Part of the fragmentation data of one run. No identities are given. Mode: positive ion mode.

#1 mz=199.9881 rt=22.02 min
strong (>30%): 97.0081 125.0028
medium (5-30%): 55.9352 69.0706 72.9378 78.9977 120.0238
weak (<5%): 55.0551 90.9483 146.9613

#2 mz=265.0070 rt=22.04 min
strong (>30%): 97.0082 111.0237
medium (5-30%): 78.9978 120.0238 125.0030 134.0399 139.0184 148.0188 162.0341
weak (<5%): 67.0546

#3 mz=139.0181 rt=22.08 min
strong (>30%): 56.9656
medium (5-30%): 93.0449 121.0401
weak (<5%): 55.0549 65.0391 69.0338 69.0703 83.0496 91.0544 95.0495

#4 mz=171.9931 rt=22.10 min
strong (>30%): 97.0081
medium (5-30%): 55.0551 71.9300 72.0452 72.9379 78.9977 120.0237 125.9612 148.0185 148.9774

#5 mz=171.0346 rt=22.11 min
strong (>30%): 97.0082
medium (5-30%): 55.0551 71.9300 72.0452 72.9380 78.9977 93.0579 120.0240 125.9615 148.0187

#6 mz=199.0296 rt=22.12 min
strong (>30%): 97.0082 125.0028
medium (5-30%): 55.9352 69.0706 72.9379 78.9977 106.9924 120.0240 148.0186
weak (<5%): 55.0551

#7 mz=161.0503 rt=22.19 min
strong (>30%): 97.0081 138.0343
medium (5-30%): 60.9869 78.9977 120.0238 161.0507
weak (<5%): 139.0296

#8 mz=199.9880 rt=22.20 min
strong (>30%): 97.0081 125.0028
medium (5-30%): 55.9352 69.0707 72.9378 78.9977 90.9482 106.9924 120.0239 146.9615

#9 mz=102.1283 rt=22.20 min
strong (>30%): 60.0452 102.1282
medium (5-30%): 58.0660 61.0404 74.0971
weak (<5%): 55.0548 59.0609 61.0291 61.0486 72.0814

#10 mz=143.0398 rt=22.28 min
strong (>30%): 56.9656 97.0082 120.0240
medium (5-30%): 78.9977 79.0185 88.0238 98.0606
weak (<5%): 60.9872 70.0659 97.0288

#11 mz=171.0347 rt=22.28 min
strong (>30%): 97.0082
medium (5-30%): 55.0551 60.9872 71.9300 72.0452 78.9977 93.0579 120.0240 125.9613 148.0182

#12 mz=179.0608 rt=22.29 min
strong (>30%): 56.9656 138.0343 179.0607
medium (5-30%): 97.0081 105.0340 136.0551
weak (<5%): 53.0392 78.9974 91.0546 95.0496

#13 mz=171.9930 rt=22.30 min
strong (>30%): 97.0081
medium (5-30%): 60.9869 71.9300 72.0451 72.9379 78.9976 120.0239 125.9611 148.0182 148.9771

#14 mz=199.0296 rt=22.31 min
strong (>30%): 97.0082 125.0028
medium (5-30%): 55.9352 69.0707 72.9379 78.9977 120.0239
weak (<5%): 55.0551 106.9925 148.0184

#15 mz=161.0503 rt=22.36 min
strong (>30%): 97.0082 138.0343
medium (5-30%): 78.9977 161.0504
weak (<5%): 60.9869 120.0242

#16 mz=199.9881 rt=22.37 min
strong (>30%): 97.0082 125.0028
medium (5-30%): 55.9353 69.0707 72.9379 78.9978 90.9482 106.9924 120.0238 146.9615

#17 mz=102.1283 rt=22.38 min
strong (>30%): 60.0452 102.1283
medium (5-30%): 58.0659 61.0403 61.0487 74.0971
weak (<5%): 55.0547 59.0609 72.0812 74.0604

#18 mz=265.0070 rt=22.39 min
strong (>30%): 97.0082 111.0237
medium (5-30%): 78.9976 120.0237 125.0027 134.0394 139.0184 148.0191 162.0343
weak (<5%): 91.0546

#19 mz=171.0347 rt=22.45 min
strong (>30%): 97.0082
medium (5-30%): 55.0551 71.9300 72.0451 78.9979 92.0502 93.0579 120.0241 125.9614 148.0189

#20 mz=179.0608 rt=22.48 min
strong (>30%): 56.9656 138.0344 179.0608
medium (5-30%): 78.9973 97.0080 136.0555
weak (<5%): 79.0546 91.0543 120.0811 136.0213

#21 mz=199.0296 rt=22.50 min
strong (>30%): 97.0082 125.0028
medium (5-30%): 55.9352 69.0706 72.9379 78.9977 120.0240
weak (<5%): 55.0551 128.0624 148.0186

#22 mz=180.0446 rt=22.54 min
strong (>30%): 56.9656
medium (5-30%): 57.9352 97.0077 136.0550 138.0345
weak (<5%): 78.9970 79.0546 93.0703 116.0019 152.0626

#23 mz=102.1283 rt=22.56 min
strong (>30%): 60.0452 102.1282
medium (5-30%): 58.0659 61.0404 74.0608 74.0971
weak (<5%): 59.0612 61.0293 61.0487 72.0813

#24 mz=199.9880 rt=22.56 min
strong (>30%): 97.0082 125.0028
medium (5-30%): 55.9352 69.0706 72.9378 78.9977 90.9482 120.0238 146.9613 153.9564

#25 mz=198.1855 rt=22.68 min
strong (>30%): 97.0082 125.0028
medium (5-30%): 69.0707 74.9384 78.9977 106.9923 120.0240 148.0186 176.0133
weak (<5%): 55.0550

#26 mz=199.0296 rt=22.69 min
strong (>30%): 97.0082 125.0028
medium (5-30%): 55.9352 69.0706 72.9378 78.9977 120.0240
weak (<5%): 55.0551 106.9921 148.0183

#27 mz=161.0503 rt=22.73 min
strong (>30%): 97.0082 138.0343
medium (5-30%): 78.9979 161.0502
weak (<5%): 60.9870 91.0545 105.0699 120.0239

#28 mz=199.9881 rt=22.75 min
strong (>30%): 97.0081 125.0028
medium (5-30%): 55.9352 69.0706 72.9379 78.9976 90.9483 106.9923 120.0238 146.9614

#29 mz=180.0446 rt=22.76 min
strong (>30%): 56.9656
medium (5-30%): 57.9353 97.0077 136.0551 138.0344
weak (<5%): 67.0547 79.0546 93.0702 95.0504 116.9720

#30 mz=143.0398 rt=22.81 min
strong (>30%): 56.9656 88.0238 97.0082
medium (5-30%): 78.9977 79.0185 98.0606 120.0239
weak (<5%): 60.9873 70.0658 97.0289

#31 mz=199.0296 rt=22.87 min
strong (>30%): 97.0081 125.0028
medium (5-30%): 55.0551 55.9352 69.0706 72.9378 78.9976 120.0239 148.0186
weak (<5%): 74.9383

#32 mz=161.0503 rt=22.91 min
strong (>30%): 97.0081 138.0343
medium (5-30%): 60.9869 78.9973 120.0240 161.0502
weak (<5%): 72.0810 91.0544 105.0700

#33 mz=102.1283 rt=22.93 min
strong (>30%): 60.0452 102.1282
medium (5-30%): 58.0660 59.0612 61.0404 61.0486 74.0972
weak (<5%): 61.0292 72.0816 74.0608

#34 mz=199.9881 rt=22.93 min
strong (>30%): 55.9352 97.0081 125.0028
medium (5-30%): 69.0706 71.9297 72.9379 78.9978 90.9481 120.0238 146.9610

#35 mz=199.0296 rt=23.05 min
strong (>30%): 97.0082 125.0028
medium (5-30%): 55.0551 55.9352 69.0706 72.9378 74.9382 78.9977 120.0238 133.9754

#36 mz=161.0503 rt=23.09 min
strong (>30%): 97.0081 138.0343
medium (5-30%): 78.9972
weak (<5%): 60.9868 79.0544 91.0539 105.0702 118.0779 120.0238 161.0505

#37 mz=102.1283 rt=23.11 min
strong (>30%): 60.0452 102.1283
medium (5-30%): 58.0660 61.0404 72.0816 74.0972
weak (<5%): 59.0613 61.0288 61.0487 74.0609

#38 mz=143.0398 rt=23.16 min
strong (>30%): 56.9656 88.0238 97.0082
medium (5-30%): 70.0659 78.9978 79.0185 98.0606 120.0240
weak (<5%): 69.0342 97.0288

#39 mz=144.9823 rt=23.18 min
strong (>30%): 62.9298 97.0083 121.9665
medium (5-30%): 60.9580 122.0194
weak (<5%): 55.0549 57.0704 78.9974 99.0637 144.9823

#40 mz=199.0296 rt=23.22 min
strong (>30%): 69.0706 97.0082 125.0029
medium (5-30%): 55.0551 55.9353 72.9378 74.9383 78.9979 115.9644 133.9746

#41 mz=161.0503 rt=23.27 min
strong (>30%): 97.0082 138.0344
medium (5-30%): 78.9972 161.0500
weak (<5%): 60.9869 72.0814 91.0543 105.0700 117.0854 145.9378

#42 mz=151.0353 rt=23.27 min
strong (>30%): 88.0048 97.0101 115.9645 116.9723 133.9749
medium (5-30%): 57.9356 106.0155 111.0205
weak (<5%): 102.9566 148.9620

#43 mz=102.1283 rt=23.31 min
strong (>30%): 60.0452 102.1283
medium (5-30%): 58.0660 59.0612 61.0403 61.0486 74.0972
weak (<5%): 61.0293 72.0816 74.0607

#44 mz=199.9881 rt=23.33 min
strong (>30%): 55.9352 69.0706 72.9379 97.0082 125.0028
medium (5-30%): 55.0551 76.9336 78.9977 90.9484 146.9615

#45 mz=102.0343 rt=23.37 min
strong (>30%): 60.0452
medium (5-30%): 58.0660 59.0612 61.0404 61.0486 74.0972
weak (<5%): 55.0551 61.0292 72.0815 74.0608

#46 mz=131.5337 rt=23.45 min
strong (>30%): 72.9379 87.0047 88.0048 97.0101 113.9640 115.9646 116.9723
medium (5-30%): 90.9482 96.0100 108.9588

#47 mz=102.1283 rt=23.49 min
strong (>30%): 60.0453 102.1283
medium (5-30%): 58.0660 59.0612 61.0404 74.0972
weak (<5%): 61.0292 61.0486 72.0816 74.0608

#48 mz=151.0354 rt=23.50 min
strong (>30%): 88.0049 97.0102 115.9646 116.9724 133.9751
medium (5-30%): 57.9357 106.0153 148.9619
weak (<5%): 102.9565 111.0207

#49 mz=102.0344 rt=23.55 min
strong (>30%): 60.0452
medium (5-30%): 58.0660 59.0612 61.0487 74.0972
weak (<5%): 61.0292 61.0403 72.0816 74.0608

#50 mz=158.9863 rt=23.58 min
strong (>30%): 57.0707 58.0659 102.0919
medium (5-30%): 53.0028 58.0737 103.0949
weak (<5%): 72.0451 76.9332 88.8833

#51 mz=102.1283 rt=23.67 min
strong (>30%): 60.0452 102.1283
medium (5-30%): 58.0660 59.0612 61.0403 61.0486 74.0972
weak (<5%): 61.0293 72.0816 74.0607

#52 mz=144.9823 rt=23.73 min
strong (>30%): 62.9299 121.9666
medium (5-30%): 60.9581 97.0083 122.0195
weak (<5%): 57.0704 70.0658 88.1127 144.9821

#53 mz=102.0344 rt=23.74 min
strong (>30%): 60.0452
medium (5-30%): 58.0660 59.0612 61.0404 74.0971
weak (<5%): 61.0292 61.0487 72.0815 74.0607

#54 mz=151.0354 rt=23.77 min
strong (>30%): 88.0049 97.0101 115.9645 116.9723 133.9750
medium (5-30%): 57.9357 74.9379 106.0152 111.0205 148.9623

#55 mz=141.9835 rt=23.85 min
strong (>30%): 56.9657 97.0082
medium (5-30%): 55.0551 70.0655 88.0239 98.0610 120.0237
weak (<5%): 69.0340 78.9972 97.0287

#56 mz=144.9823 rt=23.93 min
strong (>30%): 62.9299 121.9665
medium (5-30%): 60.9580 97.0077 144.9826
weak (<5%): 56.9653 81.0146 88.1122 90.0198 122.0200

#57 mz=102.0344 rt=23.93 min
strong (>30%): 60.0452
medium (5-30%): 58.0660 61.0486 74.0972
weak (<5%): 59.0612 61.0292 61.0402 72.0815

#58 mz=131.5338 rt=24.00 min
strong (>30%): 57.9357 72.9379 90.9483 97.0101 108.9588 113.9641 115.9645 116.9724
medium (5-30%): 87.0047 117.9599

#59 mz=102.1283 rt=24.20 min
strong (>30%): 60.0452
medium (5-30%): 58.0660 59.0613 61.0486 74.0972 102.1283
weak (<5%): 61.0293 61.0403 72.0815 74.0607

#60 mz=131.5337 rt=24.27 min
strong (>30%): 72.9379 87.0047 88.0049 96.0099 97.0101 113.9641 115.9645 116.9724
medium (5-30%): 90.9484 98.0078

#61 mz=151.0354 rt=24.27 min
strong (>30%): 57.9357 88.0049 97.0101 115.9645 116.9724 133.9750
medium (5-30%): 74.9383 102.9568 106.0153 111.0210

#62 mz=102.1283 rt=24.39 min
strong (>30%): 60.0453
medium (5-30%): 58.0660 61.0486 74.0972 102.1284
weak (<5%): 59.0613 61.0293 61.0403

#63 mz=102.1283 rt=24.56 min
strong (>30%): 60.0452
medium (5-30%): 58.0660 59.0612 74.0972 102.1283
weak (<5%): 61.0402 61.0486 72.0816 74.0608

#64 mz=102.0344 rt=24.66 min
strong (>30%): 60.0452
medium (5-30%): 58.0660 59.0612 61.0486 74.0971
weak (<5%): 61.0293 61.0402 74.0608

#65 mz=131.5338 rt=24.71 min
strong (>30%): 72.9379 87.0047 90.9483 97.0101 108.9587 113.9641 115.9644 116.9725 117.9597
medium (5-30%): 57.9357

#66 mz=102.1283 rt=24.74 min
strong (>30%): 60.0452
medium (5-30%): 58.0660 59.0613 61.0486 74.0972 102.1283
weak (<5%): 61.0402 74.0607

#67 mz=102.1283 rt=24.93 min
strong (>30%): 60.0452
medium (5-30%): 58.0660 59.0612 61.0486 74.0972 102.1283
weak (<5%): 61.0293 61.0402 72.0814

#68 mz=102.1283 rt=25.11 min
strong (>30%): 60.0452
medium (5-30%): 58.0660 59.0612 61.0486 74.0972 102.1282
weak (<5%): 61.0402 72.0816

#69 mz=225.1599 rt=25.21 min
strong (>30%): 57.9356 116.9724
medium (5-30%): 58.9435 75.9461 114.9567 117.9802 132.9670 133.9747 139.9879 148.9619

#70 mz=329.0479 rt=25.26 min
strong (>30%): 72.0451 100.0762
medium (5-30%): 98.9845
weak (<5%): 55.0548 57.0704 91.0547 101.0603 158.9767 167.8794 223.0561

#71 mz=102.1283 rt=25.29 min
strong (>30%): 60.0453
medium (5-30%): 58.0660 59.0612 61.0486 74.0972 102.1283
weak (<5%): 72.0816

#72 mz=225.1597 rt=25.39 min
strong (>30%): 116.9723
medium (5-30%): 57.9357 58.9435 75.9461 114.9567 117.9802 132.9671 133.9751 139.9880 148.9620

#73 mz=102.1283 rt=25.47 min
strong (>30%): 60.0453
medium (5-30%): 58.0660 59.0612 61.0486 74.0972 102.1283
weak (<5%): 61.0401 72.0816

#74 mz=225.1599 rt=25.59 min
strong (>30%): 57.9356 116.9723
medium (5-30%): 58.9435 75.9460 93.9566 117.9801 132.9671 133.9747 139.9882 148.9619

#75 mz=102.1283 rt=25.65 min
strong (>30%): 60.0453
medium (5-30%): 58.0660 59.0612 61.0486 74.0972 102.1283
weak (<5%): 72.0814

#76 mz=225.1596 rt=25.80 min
strong (>30%): 116.9723
medium (5-30%): 57.9357 58.9435 75.9461 114.9567 117.9802 132.9671 133.9749 139.9881 148.9620

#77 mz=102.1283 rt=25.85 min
strong (>30%): 60.0452
medium (5-30%): 58.0660 59.0612 61.0486 74.0972 102.1282
weak (<5%): 72.0816

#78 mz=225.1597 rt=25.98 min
strong (>30%): 57.9357 116.9724
medium (5-30%): 58.9435 75.9461 114.9566 117.9802 132.9671 133.9752 139.9881 148.9621

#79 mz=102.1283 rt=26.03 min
strong (>30%): 60.0452
medium (5-30%): 58.0660 59.0612 61.0486 74.0972 102.1283
weak (<5%): 72.0815

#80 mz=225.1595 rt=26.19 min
strong (>30%): 57.9356 116.9723
medium (5-30%): 58.9435 75.9461 115.9644 117.9802 132.9671 133.9749 139.9881 148.9621

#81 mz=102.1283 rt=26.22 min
strong (>30%): 60.0452
medium (5-30%): 58.0660 59.0612 61.0486 74.0972 102.1282
weak (<5%): 72.0815

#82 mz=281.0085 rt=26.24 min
strong (>30%): 65.0394 149.0235 150.0269
medium (5-30%): 57.0707 66.0427 111.0444 121.0286 121.0398 122.0320 151.0284

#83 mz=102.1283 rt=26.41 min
strong (>30%): 60.0452 102.1283
medium (5-30%): 58.0660 59.0612 61.0486 74.0972
weak (<5%): 72.0815

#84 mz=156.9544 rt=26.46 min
strong (>30%): 58.0661
medium (5-30%): 55.0549 60.0451 85.0241 98.0964 100.1194 120.9197

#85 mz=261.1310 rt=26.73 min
strong (>30%): 261.1310
medium (5-30%): 109.0112 151.0324
weak (<5%): 59.8918 86.0559 115.9512 176.0564 237.0830

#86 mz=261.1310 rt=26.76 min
strong (>30%): 151.0326 207.0956
medium (5-30%): 53.0029 92.0497 109.0112 124.0218 136.0216
weak (<5%): 65.0389 163.0334 232.8185

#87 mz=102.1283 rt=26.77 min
strong (>30%): 59.0612 60.0452 102.1283
medium (5-30%): 58.0660 72.0816 74.0972
weak (<5%): 60.0816 61.0486 74.0608

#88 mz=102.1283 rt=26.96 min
strong (>30%): 58.0660 60.0453 102.1283
medium (5-30%): 59.0612 61.0487 72.0816 74.0972

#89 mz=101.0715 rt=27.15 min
strong (>30%): 60.0452
medium (5-30%): 58.0660 59.0612
weak (<5%): 74.0971

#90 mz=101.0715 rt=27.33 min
strong (>30%): 60.0453
medium (5-30%): 58.0660 59.0612
weak (<5%): 74.0971

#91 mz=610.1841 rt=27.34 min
strong (>30%): 91.0581
medium (5-30%): 61.0109 73.0472 79.0215 81.0008 114.0736 167.0555 266.9994 268.9785 285.0107

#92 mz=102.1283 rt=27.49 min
strong (>30%): 60.0453 102.1283
medium (5-30%): 58.0660 59.0613 61.0487 72.0816 74.0972

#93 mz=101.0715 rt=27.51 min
strong (>30%): 60.0453
medium (5-30%): 58.0660 59.0613
weak (<5%): 74.0972

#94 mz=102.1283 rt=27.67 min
strong (>30%): 60.0452 102.1283
medium (5-30%): 58.0660 59.0612 61.0486 72.0815 74.0972

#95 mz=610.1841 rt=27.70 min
strong (>30%): 91.0580
medium (5-30%): 62.9902 73.0472 79.0214 114.0737 167.0555 268.9786 344.9757
weak (<5%): 81.0007 239.0952

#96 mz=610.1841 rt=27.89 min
strong (>30%): 91.0580
medium (5-30%): 73.0471 79.0212 114.0735 167.0557 268.9797 285.0095 299.0623 344.9777
weak (<5%): 61.0110

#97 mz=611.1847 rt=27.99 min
strong (>30%): 91.0580
medium (5-30%): 73.0471 79.0213 114.0736 167.0551 268.9787 285.0093
weak (<5%): 227.0227 303.0205 408.2332

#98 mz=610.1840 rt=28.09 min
strong (>30%): 91.0579
medium (5-30%): 73.0470 79.0212 114.0736 167.0562 266.9986 268.9766 285.0111
weak (<5%): 81.0006 223.0283

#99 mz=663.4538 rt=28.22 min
strong (>30%): 327.0778 383.1402 439.2039 495.2660
medium (5-30%): 147.0438 152.0622 233.0363 251.0469 440.2062 496.2700

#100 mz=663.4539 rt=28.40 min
strong (>30%): 327.0782 383.1411 439.2043 495.2660
medium (5-30%): 147.0433 152.0622 153.0701 233.0370 251.0461 496.2687

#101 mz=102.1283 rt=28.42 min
strong (>30%): 60.0452
medium (5-30%): 58.0660 59.0612 61.0486 74.0972 102.1283
weak (<5%): 72.0816

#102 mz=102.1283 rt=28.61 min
strong (>30%): 60.0453
medium (5-30%): 58.0660 59.0612 61.0486 74.0972 102.1283
weak (<5%): 72.0817

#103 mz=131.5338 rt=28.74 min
strong (>30%): 88.0048 97.0101 115.9644 116.9723
medium (5-30%): 57.9356 60.0453 98.0078 106.0153 117.9599 118.9677

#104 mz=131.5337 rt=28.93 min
strong (>30%): 57.9356 88.0050 97.0101 115.9645 116.9723
medium (5-30%): 60.0452 98.0078 106.0154 117.9597 118.9677

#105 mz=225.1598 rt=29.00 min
strong (>30%): 57.9357 116.9724
medium (5-30%): 58.9435 75.9461 114.9567 117.9802 132.9672 133.9749 139.9882 148.9620

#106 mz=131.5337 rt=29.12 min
strong (>30%): 88.0049 97.0101 115.9645 116.9724
medium (5-30%): 57.9357 60.0453 98.0079 106.0153 117.9599 118.9678

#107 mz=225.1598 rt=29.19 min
strong (>30%): 57.9357 116.9724
medium (5-30%): 58.9435 75.9461 102.9569 114.9568 117.9803 132.9671 139.9882 148.9620

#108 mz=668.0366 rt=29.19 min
strong (>30%): 134.9726 151.9990
medium (5-30%): 64.0163 117.0511 152.9829 153.0547 259.2536
weak (<5%): 56.9372

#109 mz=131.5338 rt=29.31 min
strong (>30%): 88.0049 97.0101 115.9645 116.9724
medium (5-30%): 57.9357 60.0452 98.0078 106.0153 117.9600 118.9678

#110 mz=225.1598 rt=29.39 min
strong (>30%): 57.9357 116.9724
medium (5-30%): 58.9435 75.9462 93.9566 102.9570 117.9803 132.9671 139.9883 148.9621

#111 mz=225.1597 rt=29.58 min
strong (>30%): 116.9723
medium (5-30%): 57.9356 58.9434 75.9461 114.9567 117.9801 132.9671 133.9749 139.9881 148.9620

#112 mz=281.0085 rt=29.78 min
strong (>30%): 134.9725 149.0237 150.0269
medium (5-30%): 64.0164 65.0389 66.0424 121.0287 122.0321 151.0285 152.9831

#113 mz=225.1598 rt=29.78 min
strong (>30%): 57.9357 116.9724
medium (5-30%): 58.9435 75.9461 93.9565 102.9569 117.9802 132.9671 139.9882 148.9619

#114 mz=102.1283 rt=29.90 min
strong (>30%): 60.0453
medium (5-30%): 58.0660 59.0612 61.0486 74.0972 102.1283

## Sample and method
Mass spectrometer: Thermo-Fisher Q-Orbitrap MS/MS
Preparation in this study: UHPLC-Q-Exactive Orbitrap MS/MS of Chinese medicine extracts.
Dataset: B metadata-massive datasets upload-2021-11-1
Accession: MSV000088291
